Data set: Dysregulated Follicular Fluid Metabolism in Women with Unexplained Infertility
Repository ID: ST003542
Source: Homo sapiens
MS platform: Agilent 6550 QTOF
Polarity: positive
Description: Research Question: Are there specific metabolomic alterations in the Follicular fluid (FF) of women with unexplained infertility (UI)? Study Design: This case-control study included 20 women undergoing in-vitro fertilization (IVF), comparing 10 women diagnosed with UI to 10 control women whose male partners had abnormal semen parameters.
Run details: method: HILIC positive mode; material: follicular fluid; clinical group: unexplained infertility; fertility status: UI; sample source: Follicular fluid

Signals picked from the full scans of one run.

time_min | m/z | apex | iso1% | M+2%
17.35 | 394.2005 | 2.6e3 | - | -
17.35 | 333.1772 | 2.3e3 | - | -
17.35 | 304.0793 | 2.3e3 | - | -
17.35 | 684.6066 | 2.3e3 | - | -
17.35 | 268.1562 | 2.1e3 | - | -
17.35 | 319.1296 | 1.9e3 | - | -
17.35 | 340.7997 | 1.9e3 | - | -
17.35 | 398.7577 | 1.8e3 | - | -
17.35 | 146.0940 | 1.7e3 | - | -
17.35 | 233.1623 | 1.7e3 | - | -
17.35 | 371.1606 | 1.7e3 | - | -
17.35 | 338.8024 | 1.5e3 | - | -
17.35 | 624.6236 | 1.5e3 | - | -
17.35 | 127.0714 | 1.4e3 | - | -
17.35 | 349.0800 | 1.4e3 | - | -
17.35 | 144.0789 | 1.2e3 | - | -
17.44 | 433.2073 | 4.4e3 | - | -
17.44 | 293.1494 | 3.4e3 | - | -
17.44 | 203.1517 | 3.3e3 | - | -
17.44 | 324.1574 | 3.0e3 | - | -
17.44 | 376.1864 | 2.1e3 | - | -
17.44 | 382.4119 | 1.7e3 | - | -
17.44 | 363.1724 | 1.6e3 | - | -
17.44 | 339.0309 | 1.5e3 | - | -
17.44 | 436.2231 | 1.3e3 | - | -
17.50 | 234.0747 | 7.5e3 | - | -
17.50 | 305.1109 | 7.2e3 | - | -
17.50 | 901.7179 | 7.1e3 | 56 | -
17.50 | 712.6379 | 2.7e3 | - | -
17.50 | 283.1906 | 2.2e3 | - | -
17.50 | 432.1485 | 2.0e3 | - | -
17.50 | 447.2234 | 1.5e3 | - | -
17.58 | 806.7161 | 7.1e3 | 54 | -
17.58 | 780.6999 | 6.8e3 | 50 | -
17.58 | 792.7001 | 6.1e3 | 50 | -
17.58 | 419.0833 | 5.2e3 | - | -
17.58 | 766.6846 | 4.9e3 | 57 | -
17.58 | 799.6712 | 4.1e3 | - | -
17.58 | 877.7175 | 3.9e3 | 64 | -
17.58 | 740.6685 | 3.9e3 | - | -
17.58 | 818.7156 | 3.8e3 | - | -
17.58 | 919.7067 | 3.6e3 | - | -
17.58 | 825.6874 | 3.0e3 | - | -
17.58 | 123.0534 | 2.9e3 | - | -
17.58 | 754.6878 | 2.8e3 | - | -
17.58 | 417.2122 | 1.5e3 | - | -
17.64 | 782.7154 | 8.4e3 | 49 | -
17.64 | 905.7479 | 7.7e3 | 47 | -
17.64 | 768.6998 | 7.4e3 | 49 | -
17.64 | 846.7473 | 6.5e3 | 66 | -
17.64 | 879.7329 | 6.1e3 | 55 | -
17.64 | 454.1187 | 5.7e3 | - | -
17.64 | 346.1400 | 4.9e3 | - | -
17.64 | 853.7180 | 4.8e3 | - | -
17.64 | 284.2916 | 4.7e3 | - | -
17.64 | 469.1302 | 4.7e3 | - | -
17.64 | 827.7020 | 4.1e3 | - | -
17.64 | 495.1457 | 3.6e3 | - | -
17.64 | 832.7307 | 3.6e3 | - | -
17.64 | 291.1343 | 3.5e3 | - | -
17.64 | 860.7618 | 3.5e3 | - | -
17.64 | 229.0956 | 3.3e3 | - | -
17.64 | 813.6865 | 3.3e3 | - | -
17.64 | 801.6856 | 3.2e3 | - | -
17.64 | 523.4674 | 2.9e3 | - | -
17.64 | 537.4831 | 2.9e3 | - | -
17.64 | 601.5142 | 2.8e3 | - | -
17.64 | 870.7355 | 2.6e3 | - | -
17.64 | 549.4822 | 2.6e3 | - | -
17.64 | 360.0949 | 2.5e3 | - | -
17.64 | 815.6995 | 2.5e3 | - | -
17.64 | 839.7022 | 2.4e3 | - | -
17.64 | 844.7301 | 1.9e3 | - | -
17.64 | 429.1182 | 1.4e3 | - | -
17.64 | 245.0969 | 1.3e3 | - | -
17.72 | 881.7486 | 7.9e3 | 56 | -
17.72 | 862.7778 | 7.3e3 | 58 | -
17.72 | 855.7331 | 6.6e3 | 57 | -
17.72 | 907.7643 | 5.8e3 | 54 | -
17.72 | 577.5136 | 4.8e3 | - | -
17.72 | 551.4984 | 4.1e3 | - | -
17.72 | 603.5287 | 3.6e3 | - | -
17.72 | 168.0748 | 3.4e3 | - | -
17.72 | 109.0507 | 3.0e3 | - | -
17.72 | 888.7930 | 2.9e3 | - | -
17.72 | 243.1115 | 2.8e3 | - | -
17.72 | 841.7173 | 2.3e3 | - | -
17.72 | 923.7413 | 2.0e3 | - | -
17.72 | 222.0770 | 1.6e3 | - | -
17.72 | 114.0642 | 1.6e3 | - | -
17.77 | 838.7761 | 7.0e3 | 51 | -
17.77 | 864.7922 | 6.4e3 | 54 | -
17.77 | 890.8081 | 3.5e3 | - | -
17.77 | 195.1204 | 3.0e3 | - | -
17.77 | 336.3217 | 2.8e3 | - | -
17.77 | 892.8208 | 2.6e3 | - | -
17.77 | 388.2510 | 2.3e3 | - | -
17.77 | 681.4787 | 2.2e3 | - | -
17.77 | 433.0983 | 2.1e3 | - | -
17.77 | 532.4331 | 2.1e3 | - | -
17.77 | 380.3333 | 2.0e3 | - | -
17.77 | 248.0692 | 1.8e3 | - | -
17.77 | 607.3855 | 1.7e3 | - | -
17.77 | 219.0841 | 1.7e3 | - | -
17.77 | 300.2867 | 1.6e3 | - | -
17.87 | 327.2495 | 2.9e3 | - | -
17.87 | 283.1731 | 1.9e3 | - | -
17.87 | 238.0623 | 1.8e3 | - | -
17.87 | 476.3030 | 1.7e3 | - | -
17.87 | 520.3284 | 1.4e3 | - | -
17.92 | 394.3449 | 4.5e3 | - | -
17.92 | 131.0143 | 3.5e3 | - | -
17.92 | 246.0778 | 2.9e3 | - | -
17.92 | 611.3595 | 2.8e3 | 54 | -
17.92 | 600.5127 | 2.4e3 | - | -
17.92 | 801.1386 | 2.3e3 | - | -
17.92 | 344.2224 | 2.2e3 | - | -
17.92 | 261.0864 | 2.0e3 | - | -
17.92 | 121.0338 | 2.0e3 | - | -
17.92 | 439.3765 | 1.9e3 | - | -
17.92 | 383.3144 | 1.7e3 | - | -
17.92 | 283.0674 | 1.6e3 | - | -
17.92 | 319.2837 | 1.5e3 | - | -
18.00 | 161.0602 | 3.9e3 | - | -
18.00 | 680.4758 | 3.5e3 | - | -
18.00 | 239.1452 | 2.9e3 | - | -
18.00 | 335.0977 | 2.7e3 | - | -
18.00 | 628.5446 | 2.6e3 | - | -
18.00 | 656.5761 | 2.5e3 | 53 | -
18.00 | 133.0298 | 2.4e3 | - | -
18.00 | 572.4824 | 1.9e3 | - | -
18.00 | 151.0934 | 1.7e3 | - | -
18.00 | 150.0228 | 1.5e3 | - | -
18.00 | 411.1073 | 1.5e3 | - | -
18.00 | 252.1195 | 1.5e3 | - | -
18.00 | 681.6633 | 1.3e3 | - | -
18.00 | 634.4474 | 1.3e3 | - | -
18.06 | 665.4546 | 4.6e3 | - | -
18.06 | 516.4189 | 3.3e3 | 34 | -
18.06 | 393.3347 | 2.1e3 | - | -
18.06 | 108.0432 | 1.9e3 | - | -
18.06 | 416.2108 | 1.8e3 | - | -
18.06 | 303.1357 | 1.6e3 | - | -
18.06 | 313.2717 | 1.5e3 | - | -
18.06 | 377.3217 | 1.5e3 | - | -
18.15 | 173.0729 | 2.7e3 | - | -
18.15 | 119.0145 | 2.2e3 | - | -
18.15 | 488.3891 | 2.1e3 | - | -
18.15 | 227.1729 | 2.0e3 | - | -
18.15 | 163.0413 | 1.8e3 | - | -
18.15 | 280.2608 | 1.4e3 | - | -
18.15 | 367.1678 | 1.4e3 | - | -
18.15 | 512.4985 | 1.3e3 | - | -
18.15 | 284.3283 | 1.2e3 | - | -
18.21 | 116.9987 | 5.7e3 | - | -
18.21 | 778.5472 | 4.7e3 | - | -
18.21 | 210.0853 | 2.7e3 | - | -
18.21 | 244.1090 | 2.4e3 | - | -
18.21 | 544.4520 | 2.2e3 | - | -
18.21 | 546.4821 | 1.9e3 | - | -
18.21 | 192.0745 | 1.8e3 | - | -
18.21 | 557.4393 | 1.5e3 | - | -
18.29 | 251.1153 | 2.7e3 | - | -
18.29 | 170.0938 | 2.0e3 | - | -
18.29 | 259.1100 | 1.5e3 | - | -
18.29 | 264.0844 | 1.3e3 | - | -
18.29 | 469.3876 | 1.3e3 | - | -
18.29 | 703.5322 | 1.2e3 | - | -
18.35 | 277.1060 | 2.0e3 | - | -
18.35 | 356.3485 | 2.0e3 | - | -
18.35 | 205.0853 | 1.5e3 | - | -
18.35 | 291.0871 | 1.4e3 | - | -
18.35 | 260.0940 | 1.3e3 | - | -
18.35 | 233.0836 | 1.2e3 | - | -
18.44 | 276.0907 | 5.7e3 | - | -
18.44 | 312.3230 | 2.3e3 | - | -
18.44 | 230.1038 | 2.3e3 | - | -
18.44 | 260.2344 | 2.1e3 | - | -
18.44 | 310.1445 | 2.0e3 | - | -
18.44 | 352.3175 | 1.7e3 | - | -
18.44 | 417.2126 | 1.5e3 | - | -
18.44 | 130.0630 | 1.4e3 | - | -
18.44 | 601.4660 | 1.2e3 | - | -
18.44 | 305.2999 | 1.2e3 | - | -
18.44 | 353.0582 | 1.1e3 | - | -
18.50 | 180.0790 | 6.2e3 | - | -
18.50 | 222.1252 | 3.1e3 | - | -
18.50 | 110.0345 | 1.9e3 | - | -
18.50 | 225.1321 | 1.6e3 | - | -
18.50 | 331.1274 | 1.6e3 | - | -
18.50 | 214.1186 | 1.3e3 | - | -
18.50 | 238.1057 | 1.3e3 | - | -
18.59 | 283.1886 | 1.8e3 | - | -
18.59 | 144.0790 | 1.8e3 | - | -
18.59 | 590.4226 | 1.4e3 | - | -
18.59 | 694.4876 | 1.0e3 | - | -
18.65 | 276.0875 | 5.4e3 | - | -
18.65 | 247.1083 | 1.4e3 | - | -
18.73 | 353.1909 | 1.8e3 | - | -
18.73 | 349.2109 | 1.8e3 | - | -
